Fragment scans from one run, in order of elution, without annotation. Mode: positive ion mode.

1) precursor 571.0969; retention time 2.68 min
above 20% of base peak: 301.0719
below 20%: 226.0237; 279.0897; 293.0119; 302.0746; 303.0718

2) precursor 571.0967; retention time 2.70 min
above 20% of base peak: 301.0718
below 20%: 226.0243; 293.0130; 294.0163; 302.0737; 303.0685

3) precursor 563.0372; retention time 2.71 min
above 20% of base peak: 293.0120
below 20%: 156.0090; 271.0317; 279.0917; 294.0131; 295.0105; 308.9745; 311.0207; 326.9861; 344.9988; 363.0099; 364.0110

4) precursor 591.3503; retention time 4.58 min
above 20% of base peak: 278.1887; 279.1921
below 20%: 117.0687; 233.1308; 234.1335

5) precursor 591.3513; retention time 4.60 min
above 20% of base peak: 278.1890; 279.1923
below 20%: 117.0687; 233.1304; 234.1321

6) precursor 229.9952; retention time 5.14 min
above 20% of base peak: 184.1104; 196.5537; 197.0557; 205.5587; 212.1058

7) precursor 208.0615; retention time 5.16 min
above 20% of base peak: 184.1103
below 20%: 156.0798; 185.1136; 196.5525

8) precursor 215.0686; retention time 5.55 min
above 20% of base peak: 184.1103; 212.1048
below 20%: 56.9675; 98.9852; 100.9906; 103.0068; 121.0175; 131.9283; 156.0787; 185.1132; 196.1099; 213.1088

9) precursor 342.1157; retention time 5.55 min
above 20% of base peak: 268.0958
below 20%: 184.1109; 212.1058; 240.0676; 258.0791; 269.0995; 276.0880; 286.1055; 294.1002; 298.0738; 305.0804; 314.0854; 316.0856; 319.0959; 328.1007; 333.1141; 334.0962; 342.1167

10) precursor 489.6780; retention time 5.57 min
above 20% of base peak: 268.0956; 314.0851; 328.1009; 333.1121; 342.1165
below 20%: 269.0987; 276.0892; 294.0999; 305.0809; 315.0879; 316.0846; 319.0965; 329.1032; 334.1116; 343.1190; 370.0953; 388.1064; 489.6777

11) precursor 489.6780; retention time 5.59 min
above 20% of base peak: 268.0956; 314.0851; 328.1007; 333.1122; 342.1166
below 20%: 258.0782; 269.0992; 276.0898; 294.1007; 305.0806; 316.0844; 319.0966; 329.1030; 334.1071; 343.1193; 370.0960; 388.1062; 489.6777

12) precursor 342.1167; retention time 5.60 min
above 20% of base peak: 268.0958; 269.0996
below 20%: 184.1119; 212.1059; 213.1113; 240.0655; 258.0777; 276.0908; 286.1065; 294.0978; 298.0775; 314.0867; 316.0866; 319.0952; 328.1024; 333.1143; 334.0940; 342.1148

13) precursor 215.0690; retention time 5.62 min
above 20% of base peak: 184.1102; 212.1060
below 20%: 100.9885; 103.0055; 156.0793; 213.1075

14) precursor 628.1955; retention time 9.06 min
above 20% of base peak: 223.0628; 225.0418; 285.0079; 299.0612; 355.0688; 356.0693; 359.0288; 371.0991
below 20%: 167.0534; 266.9986; 281.0491; 286.0104; 287.0065; 297.0822; 300.0628; 357.0681; 372.1009; 429.0860

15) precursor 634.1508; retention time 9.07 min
above 20% of base peak: 634.1506
below 20%: 223.0659; 224.0645; 225.0594; 283.0489; 287.0085; 300.0631; 301.0573; 302.0605; 355.0755; 356.0701; 357.0670; 358.0638; 359.0637

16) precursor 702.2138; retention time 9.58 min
above 20% of base peak: 223.0644; 285.0087; 299.0593; 355.0681; 356.0674; 357.0644; 359.0268; 371.0985; 429.0870
below 20%: 149.0432; 167.0539; 224.0634; 225.0403; 281.0511; 297.0834; 300.0620; 372.0972; 430.0880

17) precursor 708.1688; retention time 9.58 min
above 20% of base peak: 708.1705
below 20%: 225.0579; 299.0648; 300.0651; 301.0557; 356.0637; 357.0641; 358.0627; 359.0674; 360.0253; 431.0932; 433.0842

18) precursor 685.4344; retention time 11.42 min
above 20% of base peak: 685.4338

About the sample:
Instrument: impact
This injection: run type: pooled QC; method: C18 RP-UHPLC, Bruker Maxis Impact, positive mode LC-MS/MS
Keywords: GNPS, Metabolomics, mus musculus
